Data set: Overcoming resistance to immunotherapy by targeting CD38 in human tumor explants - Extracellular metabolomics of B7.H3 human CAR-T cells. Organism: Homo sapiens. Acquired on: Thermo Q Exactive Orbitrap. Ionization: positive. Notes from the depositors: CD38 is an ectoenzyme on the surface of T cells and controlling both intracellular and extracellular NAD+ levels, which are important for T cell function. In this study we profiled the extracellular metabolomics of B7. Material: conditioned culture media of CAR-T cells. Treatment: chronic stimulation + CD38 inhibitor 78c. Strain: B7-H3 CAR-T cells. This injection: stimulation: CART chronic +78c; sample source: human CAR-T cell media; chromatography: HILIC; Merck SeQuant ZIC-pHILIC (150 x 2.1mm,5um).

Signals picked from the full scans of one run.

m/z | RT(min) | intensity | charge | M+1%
133.086 | 2.21 | 5.2e5 | - | -
165.102 | 2.21 | 5.2e5 | - | -
204.124 | 2.21 | 4.7e5 | - | -
140.107 | 2.21 | 4.4e5 | - | -
230.139 | 2.21 | 4.3e5 | - | -
126.092 | 2.21 | 4.1e5 | - | -
307.129 | 2.21 | 4.0e5 | - | -
228.123 | 2.21 | 3.9e5 | - | -
631.244 | 2.21 | 3.9e5 | - | -
279.134 | 2.21 | 3.9e5 | - | -
166.087 | 2.21 | 3.8e5 | - | -
198.149 | 2.21 | 3.7e5 | - | -
162.076 | 2.23 | 8.3e5 | - | -
476.093 | 2.23 | 6.3e5 | - | -
284.133 | 2.23 | 6.1e5 | - | -
260.140 | 2.25 | 1.9e6 | - | -
279.098 | 2.25 | 8.6e5 | - | -
294.109 | 2.25 | 5.1e5 | - | -
276.098 | 2.25 | 4.9e5 | - | -
217.097 | 2.25 | 3.4e5 | - | -
225.087 | 2.27 | 1.9e6 | 1 | 13
208.108 | 2.27 | 1.6e6 | - | -
152.082 | 2.27 | 1.5e6 | - | -
358.207 | 2.27 | 1.3e6 | - | -
178.098 | 2.27 | 1.2e6 | - | -
153.102 | 2.27 | 1.1e6 | - | -
158.154 | 2.27 | 9.7e5 | - | -
165.066 | 2.27 | 8.3e5 | - | -
274.201 | 2.27 | 7.8e5 | - | -
184.097 | 2.27 | 7.8e5 | - | -
220.108 | 2.27 | 7.4e5 | - | -
194.085 | 2.27 | 7.1e5 | - | -
194.118 | 2.27 | 6.7e5 | - | -
128.107 | 2.27 | 6.2e5 | - | -
305.114 | 2.27 | 5.3e5 | - | -
179.093 | 2.27 | 5.2e5 | - | -
244.082 | 2.27 | 5.0e5 | - | -
234.098 | 2.27 | 4.1e5 | - | -
153.139 | 2.27 | 3.4e5 | - | -
117.102 | 2.27 | 3.3e5 | - | -
217.105 | 2.28 | 1.3e6 | - | -
274.092 | 2.28 | 1.2e6 | - | -
215.085 | 2.28 | 1.1e6 | - | -
166.050 | 2.28 | 8.1e5 | - | -
176.082 | 2.28 | 7.1e5 | - | -
271.165 | 2.28 | 6.9e5 | - | -
174.113 | 2.28 | 4.5e5 | - | -
159.092 | 2.30 | 1.9e6 | - | -
270.109 | 2.30 | 8.4e5 | - | -
269.113 | 2.30 | 7.8e5 | - | -
175.119 | 2.30 | 6.1e5 | - | -
328.139 | 2.30 | 3.4e5 | - | -
183.113 | 2.32 | 2.1e6 | 1 | 9
132.102 | 2.32 | 1.8e6 | - | -
200.056 | 2.32 | 7.7e5 | - | -
233.104 | 2.32 | 6.1e5 | - | -
130.123 | 2.32 | 5.2e5 | - | -
193.098 | 2.34 | 1.4e6 | - | -
180.066 | 2.34 | 6.9e5 | - | -
179.082 | 2.34 | 5.2e5 | - | -
146.060 | 2.34 | 4.5e5 | - | -
140.034 | 2.34 | 3.4e5 | - | -
169.061 | 2.36 | 1.2e6 | - | -
138.079 | 2.38 | 9.5e5 | - | -
144.048 | 2.38 | 9.1e5 | - | -
196.097 | 2.38 | 4.7e5 | - | -
274.129 | 2.38 | 4.5e5 | - | -
195.077 | 2.40 | 3.0e6 | 1 | 10
181.097 | 2.40 | 1.7e6 | - | -
139.087 | 2.40 | 1.4e6 | - | -
234.079 | 2.40 | 1.3e6 | - | -
251.122 | 2.40 | 4.5e5 | - | -
211.046 | 2.40 | 4.0e5 | - | -
206.093 | 2.42 | 2.7e6 | 1 | 12
142.061 | 2.42 | 6.3e5 | - | -
169.125 | 2.42 | 5.4e5 | - | -
167.073 | 2.42 | 5.3e5 | - | -
169.140 | 2.42 | 5.2e5 | - | -
171.065 | 2.42 | 4.2e5 | - | -
296.135 | 2.42 | 3.7e5 | - | -
127.050 | 2.44 | 3.1e6 | - | -
124.076 | 2.44 | 1.3e6 | - | -
109.040 | 2.44 | 1.0e6 | - | -
168.102 | 2.44 | 5.7e5 | - | -
120.068 | 2.44 | 5.7e5 | - | -
267.145 | 2.46 | 2.8e6 | 1 | 14
516.174 | 2.46 | 1.6e6 | - | -
121.076 | 2.46 | 1.4e6 | - | -
141.102 | 2.46 | 1.0e6 | - | -
283.030 | 2.46 | 9.2e5 | - | -
170.131 | 2.46 | 8.4e5 | - | -
168.079 | 2.46 | 6.9e5 | - | -
384.129 | 2.46 | 6.2e5 | - | -
173.129 | 2.46 | 6.1e5 | - | -
85.040 | 2.46 | 5.6e5 | - | -
201.076 | 2.46 | 4.3e5 | - | -
304.139 | 2.46 | 3.8e5 | - | -
250.119 | 2.48 | 3.3e6 | - | -
127.039 | 2.48 | 3.0e6 | - | -
151.123 | 2.48 | 2.4e6 | 1 | 11
199.097 | 2.48 | 1.7e6 | - | -
125.108 | 2.48 | 1.6e6 | - | -
208.097 | 2.48 | 7.5e5 | - | -
182.030 | 2.48 | 7.3e5 | - | -
199.072 | 2.48 | 6.6e5 | - | -
154.050 | 2.48 | 6.3e5 | - | -
203.103 | 2.48 | 5.8e5 | - | -
142.050 | 2.48 | 3.9e5 | - | -
285.108 | 2.48 | 3.8e5 | - | -
136.063 | 2.50 | 1.0e6 | - | -
260.059 | 2.50 | 3.8e5 | - | -
130.065 | 2.50 | 3.5e5 | - | -
277.082 | 2.50 | 3.4e5 | - | -
198.053 | 2.52 | 3.2e6 | - | -
222.053 | 2.52 | 2.7e6 | - | -
85.076 | 2.52 | 1.4e6 | - | -
241.082 | 2.52 | 9.6e5 | - | -
172.097 | 2.52 | 5.5e5 | - | -
267.098 | 2.52 | 4.9e5 | - | -
264.108 | 2.55 | 9.1e5 | - | -
239.049 | 2.55 | 7.2e5 | - | -
220.082 | 2.55 | 6.0e5 | - | -
261.122 | 2.55 | 4.7e5 | - | -
317.075 | 2.55 | 3.6e5 | - | -
138.066 | 2.57 | 1.6e6 | - | -
138.092 | 2.57 | 1.3e6 | - | -
236.103 | 2.57 | 9.6e5 | - | -
187.225 | 2.57 | 7.3e5 | - | -
239.103 | 2.57 | 7.2e5 | - | -
192.113 | 2.57 | 5.2e5 | - | -
167.093 | 2.57 | 4.3e5 | - | -
157.072 | 2.57 | 4.2e5 | - | -
213.124 | 2.59 | 2.6e6 | - | -
197.092 | 2.59 | 1.9e6 | - | -
260.186 | 2.59 | 1.3e6 | - | -
156.139 | 2.59 | 1.0e6 | - | -
182.082 | 2.59 | 9.2e5 | - | -
247.108 | 2.59 | 7.6e5 | - | -
227.139 | 2.59 | 7.4e5 | - | -
169.076 | 2.59 | 6.0e5 | - | -
112.112 | 2.59 | 5.5e5 | - | -
238.119 | 2.59 | 5.3e5 | - | -
269.139 | 2.59 | 5.2e5 | - | -
113.035 | 2.59 | 4.8e5 | - | -
91.054 | 2.61 | 1.0e6 | - | -
251.103 | 2.61 | 9.6e5 | - | -
175.087 | 2.61 | 7.4e5 | - | -
188.128 | 2.61 | 6.8e5 | - | -
186.113 | 2.61 | 6.2e5 | - | -
243.107 | 2.61 | 5.9e5 | - | -
295.093 | 2.61 | 5.3e5 | - | -
243.088 | 2.61 | 4.4e5 | - | -
271.043 | 2.61 | 4.3e5 | - | -
147.056 | 2.63 | 6.9e5 | - | -
537.153 | 2.63 | 5.8e5 | - | -
258.080 | 2.63 | 4.6e5 | - | -
116.017 | 2.65 | 1.0e6 | - | -
182.045 | 2.65 | 6.7e5 | - | -
168.123 | 2.67 | 3.3e6 | - | -
98.071 | 2.67 | 1.9e6 | - | -
100.076 | 2.67 | 1.6e6 | - | -
137.082 | 2.67 | 1.6e6 | - | -
153.066 | 2.67 | 1.4e6 | - | -
89.060 | 2.67 | 1.4e6 | - | -
130.087 | 2.67 | 1.3e6 | - | -
110.060 | 2.67 | 8.6e5 | - | -
137.108 | 2.67 | 5.8e5 | - | -
218.139 | 2.67 | 5.2e5 | - | -
112.076 | 2.67 | 4.5e5 | - | -
156.058 | 2.67 | 4.4e5 | - | -
230.066 | 2.67 | 3.9e5 | - | -
209.104 | 2.67 | 3.6e5 | - | -
202.108 | 2.69 | 2.4e6 | - | -
173.079 | 2.69 | 1.3e6 | - | -
323.106 | 2.69 | 7.8e5 | - | -
256.082 | 2.71 | 6.6e5 | - | -
170.101 | 2.73 | 3.9e5 | - | -
170.045 | 2.75 | 2.3e6 | - | -
139.050 | 2.75 | 6.5e5 | - | -
269.092 | 2.75 | 5.7e5 | - | -
156.072 | 2.75 | 5.4e5 | - | -
206.103 | 2.75 | 4.2e5 | - | -
212.085 | 2.75 | 3.9e5 | - | -
215.103 | 2.77 | 3.0e6 | 1 | 10
199.144 | 2.77 | 1.4e6 | - | -
181.109 | 2.77 | 1.4e6 | - | -
166.090 | 2.77 | 1.1e6 | - | -
146.045 | 2.77 | 7.6e5 | - | -
200.201 | 2.77 | 6.7e5 | - | -
198.076 | 2.77 | 6.6e5 | - | -
139.039 | 2.77 | 6.4e5 | - | -
166.088 | 2.77 | 5.9e5 | - | -
228.048 | 2.77 | 5.1e5 | - | -
283.093 | 2.77 | 5.1e5 | - | -
110.024 | 2.77 | 4.2e5 | - | -
142.087 | 2.77 | 3.3e5 | - | -
211.108 | 2.79 | 3.0e6 | 1 | 13
214.071 | 2.79 | 2.6e6 | 1 | 10
85.076 | 2.79 | 1.4e6 | - | -
185.129 | 2.79 | 1.3e6 | - | -
298.097 | 2.79 | 1.3e6 | - | -
76.039 | 2.79 | 1.2e6 | - | -
187.060 | 2.79 | 1.0e6 | - | -
266.114 | 2.79 | 9.3e5 | - | -
228.087 | 2.79 | 9.2e5 | - | -
103.087 | 2.79 | 8.4e5 | - | -
157.170 | 2.79 | 8.3e5 | - | -
206.066 | 2.79 | 7.4e5 | - | -
131.082 | 2.79 | 5.6e5 | - | -
456.105 | 2.79 | 4.5e5 | - | -
243.134 | 2.79 | 3.4e5 | - | -
188.056 | 2.80 | 1.6e6 | - | -
210.076 | 2.80 | 4.3e5 | - | -
161.071 | 2.82 | 1.3e6 | - | -
166.040 | 2.82 | 3.9e5 | - | -
102.055 | 2.84 | 2.9e6 | - | -
221.092 | 2.84 | 9.9e5 | - | -
268.129 | 2.84 | 7.5e5 | - | -
289.119 | 2.84 | 4.3e5 | - | -
156.071 | 2.84 | 4.1e5 | - | -
102.092 | 2.84 | 4.0e5 | - | -
138.075 | 2.84 | 3.3e5 | - | -
162.103 | 2.86 | 1.4e6 | - | -
133.076 | 2.86 | 4.4e5 | - | -
235.108 | 2.86 | 4.2e5 | - | -
108.045 | 2.86 | 3.8e5 | - | -
202.180 | 2.88 | 3.4e6 | 1 | 12
128.051 | 2.88 | 2.8e6 | - | -
110.071 | 2.88 | 2.8e6 | - | -
195.077 | 2.88 | 2.5e6 | 1 | 10
138.055 | 2.88 | 2.3e6 | - | -
182.093 | 2.88 | 2.0e6 | - | -
158.118 | 2.88 | 1.9e6 | - | -
155.101 | 2.88 | 3.5e5 | - | -
143.045 | 2.88 | 3.4e5 | - | -
194.104 | 2.88 | 3.3e5 | - | -
225.087 | 2.90 | 1.7e6 | - | -
232.082 | 2.90 | 1.6e6 | - | -
107.061 | 2.90 | 9.1e5 | - | -
166.107 | 2.90 | 5.8e5 | - | -
279.091 | 2.90 | 4.7e5 | - | -
211.119 | 2.90 | 4.2e5 | - | -
262.129 | 2.90 | 4.0e5 | - | -
89.071 | 2.90 | 4.0e5 | - | -
166.155 | 2.90 | 3.9e5 | - | -
262.092 | 2.90 | 3.8e5 | - | -
219.113 | 2.90 | 3.5e5 | - | -
157.061 | 2.92 | 2.2e6 | - | -
201.124 | 2.92 | 1.1e6 | - | -
273.108 | 2.92 | 5.3e5 | - | -
280.102 | 2.92 | 4.1e5 | - | -
84.045 | 2.92 | 3.8e5 | - | -
74.060 | 2.94 | 1.7e6 | - | -
127.055 | 2.94 | 9.7e5 | - | -
120.065 | 2.94 | 8.4e5 | - | -
74.097 | 2.94 | 4.5e5 | - | -
252.108 | 2.94 | 4.5e5 | - | -
118.050 | 2.94 | 4.0e5 | - | -
123.050 | 2.96 | 2.9e6 | - | -
314.181 | 2.96 | 1.2e6 | - | -
248.103 | 2.96 | 7.9e5 | - | -
242.223 | 2.96 | 6.7e5 | - | -
237.135 | 2.96 | 6.1e5 | - | -
227.055 | 2.96 | 3.3e5 | - | -
146.060 | 2.98 | 2.8e6 | 1 | 13
227.067 | 2.98 | 2.5e6 | - | -
105.034 | 2.98 | 1.5e6 | - | -
226.108 | 2.98 | 1.5e6 | - | -
187.054 | 2.98 | 5.7e5 | - | -
295.140 | 2.98 | 4.8e5 | - | -
172.006 | 2.98 | 4.6e5 | - | -
202.144 | 2.98 | 4.2e5 | - | -
242.066 | 2.98 | 3.6e5 | - | -
208.155 | 2.98 | 3.5e5 | - | -
80.021 | 2.98 | 3.3e5 | - | -
123.018 | 3.00 | 1.4e6 | - | -
116.071 | 3.00 | 9.4e5 | - | -
268.108 | 3.00 | 7.5e5 | - | -
180.077 | 3.00 | 6.3e5 | - | -
120.048 | 3.00 | 5.7e5 | - | -
297.154 | 3.00 | 5.3e5 | - | -
157.035 | 3.00 | 4.4e5 | - | -
119.090 | 3.00 | 3.4e5 | - | -
180.066 | 3.02 | 1.9e6 | - | -
164.082 | 3.02 | 1.8e6 | - | -
264.135 | 3.02 | 6.2e5 | - | -
447.120 | 3.02 | 5.6e5 | - | -
435.151 | 3.02 | 4.3e5 | - | -
272.186 | 3.02 | 4.3e5 | - | -
119.061 | 3.04 | 2.5e6 | - | -
118.065 | 3.04 | 1.2e6 | - | -
203.082 | 3.04 | 6.4e5 | - | -
438.206 | 3.04 | 4.2e5 | - | -
224.030 | 3.04 | 4.0e5 | - | -
80.050 | 3.06 | 7.8e5 | - | -
152.048 | 3.06 | 6.2e5 | - | -
235.119 | 3.06 | 6.1e5 | - | -
115.050 | 3.06 | 4.1e5 | - | -
228.269 | 3.07 | 2.5e6 | 1 | 17
215.139 | 3.07 | 2.0e6 | - | -
123.092 | 3.07 | 1.4e6 | - | -
174.055 | 3.07 | 1.0e6 | - | -
244.095 | 3.07 | 7.6e5 | - | -
126.075 | 3.07 | 7.5e5 | - | -
262.119 | 3.07 | 3.6e5 | - | -
247.174 | 3.09 | 1.6e6 | - | -
168.090 | 3.09 | 6.5e5 | - | -
312.051 | 3.09 | 3.7e5 | - | -
282.120 | 3.09 | 3.5e5 | - | -
228.098 | 3.11 | 9.4e5 | - | -
270.091 | 3.11 | 3.4e5 | - | -
290.070 | 3.13 | 1.6e6 | - | -
158.093 | 3.13 | 8.1e5 | - | -
211.072 | 3.13 | 6.9e5 | - | -
142.069 | 3.13 | 3.5e5 | - | -
137.082 | 3.15 | 2.8e6 | - | -
73.076 | 3.15 | 2.6e6 | - | -
98.071 | 3.15 | 2.3e6 | - | -
151.098 | 3.15 | 1.9e6 | - | -
125.082 | 3.15 | 1.6e6 | - | -
193.109 | 3.15 | 1.5e6 | - | -
179.093 | 3.15 | 1.5e6 | - | -
163.098 | 3.15 | 1.4e6 | - | -
101.071 | 3.15 | 1.4e6 | - | -
253.128 | 3.15 | 1.3e6 | - | -
139.098 | 3.15 | 1.2e6 | - | -
149.082 | 3.15 | 1.2e6 | - | -
175.098 | 3.15 | 1.1e6 | - | -
330.166 | 3.15 | 1.1e6 | - | -
117.066 | 3.15 | 1.1e6 | - | -
207.124 | 3.15 | 1.0e6 | - | -
145.097 | 3.15 | 9.9e5 | - | -
247.108 | 3.15 | 8.8e5 | - | -
205.098 | 3.15 | 8.3e5 | - | -
207.088 | 3.15 | 8.0e5 | - | -
165.077 | 3.15 | 8.0e5 | - | -
115.087 | 3.15 | 7.9e5 | - | -
205.109 | 3.15 | 7.6e5 | - | -
138.103 | 3.15 | 7.5e5 | - | -
168.113 | 3.15 | 7.1e5 | - | -
164.093 | 3.15 | 7.0e5 | - | -
218.103 | 3.15 | 6.9e5 | - | -
150.059 | 3.15 | 6.5e5 | - | -
191.093 | 3.15 | 6.1e5 | - | -
141.077 | 3.15 | 5.8e5 | - | -
160.087 | 3.15 | 5.6e5 | - | -
177.114 | 3.15 | 5.4e5 | - | -
161.082 | 3.15 | 4.7e5 | - | -
98.073 | 3.15 | 4.1e5 | - | -
244.119 | 3.15 | 3.9e5 | - | -
177.077 | 3.15 | 3.9e5 | - | -
288.108 | 3.15 | 3.5e5 | - | -
285.087 | 3.15 | 3.5e5 | - | -
130.098 | 3.15 | 3.4e5 | - | -
213.087 | 3.17 | 3.6e6 | - | -
169.134 | 3.17 | 2.5e6 | - | -
141.102 | 3.17 | 1.7e6 | - | -
229.155 | 3.17 | 1.5e6 | 1 | 15
264.108 | 3.17 | 1.3e6 | - | -
123.067 | 3.17 | 1.0e6 | - | -
248.113 | 3.17 | 9.1e5 | - | -
176.093 | 3.17 | 7.6e5 | - | -
241.119 | 3.17 | 7.6e5 | - | -
176.119 | 3.17 | 6.8e5 | - | -
165.114 | 3.17 | 6.5e5 | - | -
169.109 | 3.17 | 6.5e5 | - | -
199.054 | 3.17 | 5.9e5 | - | -
179.074 | 3.17 | 5.2e5 | - | -
223.119 | 3.17 | 4.5e5 | - | -
162.059 | 3.17 | 4.3e5 | - | -
298.140 | 3.17 | 3.7e5 | - | -
134.071 | 3.17 | 3.6e5 | - | -
220.108 | 3.19 | 1.7e6 | - | -
160.061 | 3.19 | 1.4e6 | - | -
246.097 | 3.19 | 1.1e6 | - | -
150.055 | 3.19 | 9.3e5 | - | -
253.082 | 3.19 | 8.3e5 | - | -
230.103 | 3.19 | 8.2e5 | - | -
238.108 | 3.19 | 6.9e5 | - | -
299.070 | 3.19 | 6.3e5 | - | -
303.145 | 3.19 | 5.0e5 | - | -
276.145 | 3.19 | 4.7e5 | - | -
427.145 | 3.19 | 3.6e5 | - | -
203.139 | 3.19 | 3.5e5 | - | -
313.103 | 3.21 | 2.0e6 | 1 | 19
144.982 | 3.21 | 1.5e6 | - | -
234.097 | 3.21 | 1.2e6 | - | -
279.098 | 3.21 | 7.7e5 | - | -
146.981 | 3.21 | 7.3e5 | - | -
250.094 | 3.21 | 6.6e5 | - | -
185.111 | 3.21 | 5.5e5 | - | -
296.060 | 3.21 | 5.3e5 | - | -
235.060 | 3.21 | 4.6e5 | - | -
218.083 | 3.21 | 4.3e5 | - | -
223.108 | 3.21 | 3.5e5 | - | -
269.100 | 3.21 | 3.4e5 | - | -
125.108 | 3.21 | 3.3e5 | - | -
168.066 | 3.23 | 2.5e6 | 1 | 11
245.113 | 3.23 | 2.5e6 | 1 | 14
399.028 | 3.23 | 1.1e6 | 1 | 21
